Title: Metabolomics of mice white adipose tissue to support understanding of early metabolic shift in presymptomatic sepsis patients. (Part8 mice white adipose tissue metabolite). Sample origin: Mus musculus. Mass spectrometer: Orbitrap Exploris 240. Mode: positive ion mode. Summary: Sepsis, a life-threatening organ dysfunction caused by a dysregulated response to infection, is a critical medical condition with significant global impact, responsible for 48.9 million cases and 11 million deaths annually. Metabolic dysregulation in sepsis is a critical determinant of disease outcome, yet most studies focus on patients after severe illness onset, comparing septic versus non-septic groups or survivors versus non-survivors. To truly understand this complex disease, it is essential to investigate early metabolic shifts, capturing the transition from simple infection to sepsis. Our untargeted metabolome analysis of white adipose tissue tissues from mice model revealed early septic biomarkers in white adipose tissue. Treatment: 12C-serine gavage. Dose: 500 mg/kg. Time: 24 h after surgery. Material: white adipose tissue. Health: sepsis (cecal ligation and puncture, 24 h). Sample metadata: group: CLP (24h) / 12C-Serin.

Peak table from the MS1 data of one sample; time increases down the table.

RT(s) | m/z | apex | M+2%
555 | 709.234 | 1.6e5 | -
555 | 408.296 | 1.3e5 | -
555 | 137.096 | 8.9e4 | -
556 | 579.404 | 5.6e5 | -
556 | 318.245 | 5.3e5 | -
556 | 109.101 | 5.1e5 | -
556 | 574.449 | 4.3e5 | -
556 | 201.185 | 3.4e5 | -
556 | 372.347 | 3.4e5 | -
556 | 415.210 | 3.3e5 | -
556 | 746.614 | 3.1e5 | -
556 | 323.200 | 3.1e5 | -
556 | 306.264 | 3.0e5 | -
556 | 746.561 | 2.7e5 | -
556 | 637.468 | 2.5e5 | -
556 | 215.201 | 2.3e5 | -
556 | 315.234 | 2.1e5 | -
556 | 375.146 | 2.0e5 | -
556 | 81.070 | 2.0e5 | -
556 | 377.254 | 2.0e5 | -
556 | 394.329 | 1.7e5 | -
556 | 165.164 | 1.6e5 | -
556 | 337.216 | 1.6e5 | -
556 | 128.107 | 1.3e5 | -
556 | 97.101 | 1.2e5 | -
556 | 179.107 | 8.8e4 | -
556 | 301.218 | 4.7e5 | -
556 | 95.086 | 4.1e5 | -
556 | 332.261 | 2.3e5 | -
556 | 746.402 | 2.0e5 | -
556 | 709.484 | 1.9e5 | -
556 | 499.314 | 1.2e5 | -
556 | 200.128 | 1.1e5 | -
556 | 197.154 | 8.0e4 | -
557 | 503.205 | 4.1e5 | -
557 | 385.293 | 3.6e5 | -
557 | 746.667 | 2.5e5 | -
557 | 237.149 | 2.1e5 | -
557 | 834.391 | 2.1e5 | -
557 | 787.872 | 1.7e5 | -
557 | 181.086 | 1.4e5 | -
557 | 645.968 | 1.0e5 | -
557 | 139.112 | 7.8e4 | -
558 | 233.190 | 3.5e5 | -
558 | 371.315 | 1.5e5 | -
558 | 257.247 | 1.3e5 | -
558 | 443.268 | 1.2e5 | -
558 | 175.090 | 1.2e5 | -
558 | 655.512 | 1.1e5 | -
558 | 788.090 | 1.7e5 | -
558 | 239.237 | 1.2e5 | -
558 | 288.922 | 1.0e5 | -
559 | 373.306 | 6.3e5 | -
559 | 537.536 | 7.5e4 | -
560 | 255.158 | 7.6e4 | -
560 | 121.101 | 7.5e4 | -
560 | 70.065 | 6.9e4 | -
561 | 429.319 | 5.2e5 | -
561 | 407.337 | 1.8e5 | -
561 | 746.824 | 1.5e5 | -
561 | 645.466 | 1.5e5 | -
561 | 376.298 | 9.1e4 | -
561 | 183.138 | 8.7e4 | -
561 | 70.073 | 6.4e4 | -
562 | 387.274 | 5.4e5 | -
562 | 531.258 | 4.7e5 | -
562 | 438.379 | 9.9e4 | -
562 | 127.112 | 8.1e4 | -
562 | 600.698 | 8.0e4 | -
562 | 207.174 | 7.9e4 | -
562 | 172.170 | 7.2e4 | -
562 | 355.285 | 2.0e5 | -
562 | 295.226 | 9.9e4 | -
563 | 395.277 | 1.7e5 | -
563 | 513.322 | 8.0e4 | -
563 | 337.272 | 6.6e4 | -
564 | 623.453 | 1.6e5 | -
564 | 115.039 | 1.4e5 | -
564 | 535.335 | 9.6e4 | -
564 | 236.072 | 8.8e4 | -
564 | 564.359 | 8.5e4 | -
564 | 399.270 | 8.2e4 | -
564 | 291.195 | 8.1e4 | -
564 | 86.060 | 6.3e4 | -
564 | 253.216 | 2.0e5 | -
564 | 206.089 | 1.1e5 | -
564 | 190.077 | 8.6e4 | -
564 | 67.054 | 6.7e4 | -
564 | 197.117 | 6.2e4 | -
565 | 741.458 | 2.1e5 | -
565 | 416.354 | 1.6e5 | -
565 | 443.241 | 1.3e5 | -
565 | 421.309 | 1.1e5 | -
565 | 294.920 | 8.1e4 | -
565 | 253.180 | 7.9e4 | -
565 | 257.247 | 7.8e4 | -
565 | 89.085 | 7.6e4 | -
566 | 271.190 | 4.1e5 | -
566 | 739.606 | 2.8e5 | -
566 | 293.173 | 2.6e5 | -
566 | 267.268 | 2.5e5 | -
566 | 473.345 | 2.4e5 | -
566 | 413.251 | 2.0e5 | -
566 | 282.279 | 1.8e5 | -
566 | 215.093 | 1.1e5 | -
566 | 373.259 | 1.0e5 | -
566 | 189.112 | 8.1e4 | -
566 | 719.445 | 2.3e5 | -
566 | 288.217 | 1.9e5 | -
566 | 623.955 | 1.3e5 | -
566 | 491.309 | 9.8e4 | -
566 | 129.055 | 8.7e4 | -
566 | 512.795 | 8.4e4 | -
566 | 579.361 | 8.3e4 | -
566 | 297.279 | 6.8e4 | -
567 | 697.432 | 4.2e5 | -
567 | 402.339 | 2.5e5 | -
567 | 364.227 | 2.0e5 | -
567 | 115.039 | 1.4e5 | -
567 | 503.822 | 1.1e5 | -
567 | 225.185 | 1.0e5 | -
567 | 151.112 | 9.5e4 | -
567 | 482.405 | 9.2e4 | -
567 | 557.348 | 9.1e4 | -
568 | 344.226 | 2.9e5 | -
568 | 615.957 | 2.0e5 | -
568 | 393.310 | 1.7e5 | -
568 | 209.190 | 1.6e5 | -
568 | 349.181 | 1.4e5 | -
568 | 243.195 | 8.3e4 | -
568 | 70.065 | 8.6e4 | -
569 | 390.358 | 4.1e5 | -
569 | 277.180 | 8.9e4 | -
570 | 615.456 | 3.2e5 | -
570 | 601.440 | 1.8e5 | -
570 | 214.216 | 1.3e5 | -
570 | 694.496 | 1.0e5 | -
570 | 174.962 | 7.5e4 | -
570 | 704.516 | 1.2e5 | -
570 | 290.926 | 1.2e5 | -
571 | 441.298 | 7.7e4 | -
571 | 183.138 | 7.5e4 | -
572 | 660.489 | 1.5e5 | -
572 | 409.329 | 1.3e5 | -
572 | 397.292 | 1.0e5 | -
572 | 537.536 | 7.7e4 | -
572 | 548.452 | 7.3e4 | -
572 | 616.462 | 2.8e5 | -
572 | 199.133 | 1.1e5 | -
572 | 137.096 | 9.1e4 | -
572 | 163.075 | 7.3e4 | -
573 | 269.209 | 3.5e5 | -
573 | 572.437 | 2.9e5 | -
573 | 264.253 | 2.7e5 | -
573 | 280.225 | 2.6e5 | -
573 | 361.222 | 2.4e5 | -
573 | 273.097 | 1.6e5 | -
573 | 434.276 | 1.4e5 | -
573 | 115.039 | 1.3e5 | -
573 | 72.044 | 1.1e5 | -
573 | 441.189 | 9.3e4 | -
573 | 163.112 | 7.6e4 | -
573 | 387.347 | 7.3e4 | -
573 | 528.411 | 3.8e5 | -
573 | 134.959 | 8.7e4 | -
573 | 193.143 | 7.7e4 | -
573 | 253.180 | 7.4e4 | -
574 | 484.384 | 4.1e5 | -
574 | 600.698 | 9.2e4 | -
574 | 143.070 | 8.9e4 | -
574 | 213.185 | 7.8e4 | -
575 | 352.306 | 6.1e5 | -
575 | 440.358 | 6.1e5 | -
575 | 284.331 | 5.2e5 | -
575 | 600.468 | 4.9e5 | -
575 | 494.324 | 2.1e5 | -
575 | 408.253 | 1.6e5 | -
575 | 313.235 | 1.1e5 | -
575 | 187.133 | 9.1e4 | -
575 | 380.337 | 7.3e4 | -
576 | 330.337 | 5.5e5 | -
576 | 936.568 | 5.2e5 | 24
576 | 579.427 | 1.7e5 | -
576 | 97.101 | 6.7e4 | -
577 | 235.206 | 1.2e5 | -
577 | 125.096 | 9.5e4 | -
577 | 281.912 | 8.0e4 | -
577 | 468.788 | 7.5e4 | -
577 | 313.310 | 7.1e4 | -
577 | 724.451 | 4.6e5 | -
577 | 433.274 | 3.9e5 | -
577 | 644.495 | 2.2e5 | -
577 | 341.172 | 1.9e5 | -
577 | 320.243 | 1.8e5 | -
577 | 298.274 | 1.8e5 | -
577 | 280.263 | 1.1e5 | -
577 | 193.970 | 6.8e4 | -
577 | 189.112 | 6.2e4 | -
578 | 768.477 | 2.0e5 | -
578 | 241.216 | 2.0e5 | -
578 | 452.280 | 1.8e5 | -
578 | 446.774 | 1.0e5 | -
578 | 150.027 | 8.8e4 | -
578 | 183.174 | 7.6e4 | -
578 | 241.180 | 7.4e4 | -
579 | 387.274 | 1.9e5 | -
579 | 688.521 | 1.3e5 | -
579 | 129.055 | 9.4e4 | -
579 | 315.134 | 7.3e4 | -
579 | 395.277 | 1.9e5 | -
579 | 355.285 | 1.3e5 | -
579 | 298.347 | 1.3e5 | -
579 | 99.044 | 1.0e5 | -
579 | 513.322 | 9.6e4 | -
580 | 375.290 | 4.8e5 | -
580 | 443.241 | 1.1e5 | -
580 | 249.206 | 7.1e4 | -
581 | 593.442 | 2.5e5 | -
581 | 199.133 | 2.3e5 | -
581 | 227.164 | 2.2e5 | -
581 | 139.112 | 1.9e5 | -
581 | 332.279 | 1.2e5 | -
581 | 121.101 | 1.2e5 | -
581 | 557.348 | 8.8e4 | -
581 | 89.085 | 8.5e4 | -
581 | 623.387 | 7.6e4 | -
581 | 193.143 | 7.4e4 | -
581 | 144.983 | 6.9e4 | -
581 | 295.226 | 6.3e4 | -
581 | 397.304 | 3.9e5 | -
581 | 325.178 | 2.3e5 | -
581 | 496.306 | 2.2e5 | -
581 | 301.216 | 1.3e5 | -
581 | 296.899 | 9.8e4 | -
581 | 446.801 | 9.1e4 | -
581 | 326.147 | 7.2e4 | -
583 | 540.332 | 3.4e5 | -
583 | 441.330 | 2.2e5 | -
583 | 419.818 | 1.4e5 | -
583 | 88.022 | 7.0e4 | -
583 | 593.944 | 2.2e5 | -
583 | 512.795 | 8.7e4 | -
583 | 495.224 | 8.6e4 | -
583 | 287.149 | 8.4e4 | -
583 | 174.962 | 8.3e4 | -
583 | 239.200 | 7.3e4 | -
583 | 67.054 | 6.9e4 | -
583 | 624.236 | 6.3e4 | -
584 | 584.358 | 5.6e5 | -
584 | 784.586 | 1.9e5 | -
584 | 177.112 | 1.9e5 | -
584 | 557.414 | 1.5e5 | -
584 | 70.073 | 1.3e5 | -
584 | 183.138 | 1.0e5 | -
584 | 337.272 | 8.3e4 | -
584 | 564.359 | 8.1e4 | -
584 | 288.289 | 6.3e4 | -
585 | 372.347 | 4.3e5 | -
585 | 449.318 | 4.2e5 | -
585 | 394.329 | 1.9e5 | -
585 | 391.314 | 1.7e5 | -
585 | 541.335 | 1.3e5 | -
585 | 71.049 | 1.1e5 | -
585 | 267.231 | 8.6e4 | -
585 | 221.190 | 6.5e4 | -
585 | 98.079 | 7.4e4 | -
586 | 144.066 | 8.1e4 | -
587 | 343.295 | 2.1e5 | -
587 | 99.044 | 9.8e4 | -
587 | 253.180 | 9.7e4 | -
587 | 472.780 | 7.7e4 | -
587 | 237.185 | 7.1e4 | -
587 | 267.194 | 1.7e5 | -
587 | 315.253 | 7.4e4 | -
587 | 521.773 | 6.5e4 | -
588 | 535.400 | 1.2e5 | -
588 | 244.227 | 9.3e4 | -
589 | 406.120 | 2.5e5 | -
589 | 209.190 | 1.6e5 | -
589 | 397.292 | 8.5e4 | -
589 | 227.201 | 2.9e5 | -
589 | 316.285 | 2.3e5 | -
589 | 528.768 | 8.5e4 | -
589 | 289.274 | 5.3e4 | -
590 | 143.107 | 6.2e4 | -
590 | 315.134 | 5.6e4 | -
591 | 299.222 | 1.3e5 | -
591 | 240.232 | 9.8e4 | -
591 | 517.778 | 8.2e4 | -
591 | 168.102 | 8.1e4 | -
591 | 520.333 | 8.1e4 | -
591 | 158.118 | 7.7e4 | -
591 | 383.141 | 2.2e5 | -
591 | 339.214 | 1.3e5 | -
591 | 291.195 | 8.0e4 | -
591 | 197.154 | 7.5e4 | -
591 | 434.853 | 5.8e4 | -
592 | 214.217 | 2.2e5 | -
592 | 535.902 | 7.9e4 | -
592 | 230.183 | 7.3e4 | -
592 | 526.432 | 7.2e4 | -
592 | 242.248 | 7.2e4 | -
593 | 361.222 | 7.9e4 | -
593 | 287.269 | 7.6e4 | -
593 | 301.238 | 1.3e5 | -
593 | 548.452 | 8.3e4 | -
593 | 556.442 | 6.3e4 | -
594 | 571.931 | 1.4e5 | -
594 | 139.075 | 7.4e4 | -
594 | 96.044 | 5.8e4 | -
595 | 311.220 | 1.4e5 | -
595 | 193.143 | 8.5e4 | -
595 | 355.246 | 7.7e4 | -
595 | 315.253 | 7.1e4 | -
595 | 73.067 | 5.6e4 | -
595 | 289.237 | 1.5e5 | -
595 | 89.085 | 8.3e4 | -
595 | 256.300 | 7.3e4 | -
595 | 233.190 | 7.1e4 | -
595 | 154.123 | 5.8e4 | -
596 | 327.078 | 9.0e4 | -
597 | 333.264 | 9.3e4 | -
597 | 369.384 | 7.1e4 | -
597 | 285.242 | 3.4e5 | -
597 | 412.378 | 2.2e5 | -
597 | 243.195 | 1.6e5 | -
597 | 356.352 | 1.2e5 | -
597 | 614.448 | 9.3e4 | -
597 | 587.868 | 8.0e4 | -
597 | 242.284 | 7.4e4 | -
597 | 225.185 | 7.1e4 | -
597 | 469.296 | 7.0e4 | -
597 | 129.048 | 6.2e4 | -
597 | 229.143 | 6.1e4 | -
597 | 469.329 | 5.9e4 | -
598 | 329.211 | 2.1e5 | -
598 | 571.429 | 2.1e5 | -
598 | 276.290 | 1.8e5 | -
598 | 127.112 | 1.5e5 | -
598 | 568.340 | 1.4e5 | -
598 | 615.454 | 1.0e5 | -
598 | 237.221 | 9.1e4 | -
598 | 295.226 | 7.7e4 | -
598 | 97.101 | 7.6e4 | -
598 | 215.164 | 6.6e4 | -
598 | 570.421 | 1.4e5 | -
598 | 319.284 | 5.8e4 | -
599 | 371.101 | 4.0e5 | -
599 | 480.157 | 3.9e5 | 26
599 | 445.120 | 3.8e5 | -
599 | 297.083 | 3.1e5 | -
599 | 223.064 | 2.4e5 | -
599 | 167.055 | 1.9e5 | -
599 | 526.395 | 1.3e5 | -
599 | 482.369 | 1.1e5 | -
599 | 394.316 | 1.1e5 | -
599 | 255.158 | 8.1e4 | -
599 | 361.222 | 7.4e4 | -
599 | 619.527 | 7.3e4 | -
599 | 197.117 | 6.9e4 | -
600 | 270.279 | 5.9e4 | -
600 | 624.236 | 8.6e4 | -
600 | 163.075 | 7.2e4 | -
600 | 479.371 | 6.8e4 | -
601 | 544.340 | 3.2e5 | -
601 | 213.185 | 7.9e4 | -
601 | 106.086 | 6.8e4 | -
601 | 184.133 | 6.6e4 | -
602 | 348.274 | 8.7e4 | -
602 | 491.374 | 8.0e4 | -
602 | 144.983 | 7.8e4 | -
602 | 261.242 | 7.6e4 | -
602 | 427.378 | 7.1e4 | -
602 | 326.147 | 7.1e4 | -
602 | 177.956 | 7.1e4 | -
602 | 358.241 | 1.9e5 | -
602 | 367.251 | 1.8e5 | -
602 | 400.342 | 1.3e5 | -
602 | 84.044 | 8.5e4 | -
602 | 507.793 | 7.9e4 | -
602 | 691.351 | 7.5e4 | -
602 | 282.204 | 6.5e4 | -
602 | 187.096 | 6.1e4 | -
602 | 233.175 | 6.1e4 | -
602 | 268.227 | 5.8e4 | -
602 | 281.210 | 5.7e4 | -
603 | 353.230 | 3.6e5 | -
603 | 294.240 | 2.9e5 | -
603 | 359.243 | 9.1e4 | -
603 | 143.107 | 8.6e4 | -
604 | 784.586 | 8.4e4 | -
604 | 229.143 | 6.6e4 | -
604 | 300.290 | 6.3e4 | -
604 | 114.066 | 5.6e4 | -
604 | 469.329 | 5.6e4 | -
604 | 398.233 | 1.2e5 | -
604 | 287.269 | 5.7e4 | -
604 | 241.143 | 5.5e4 | -
605 | 309.240 | 1.2e5 | -
605 | 70.065 | 9.2e4 | -
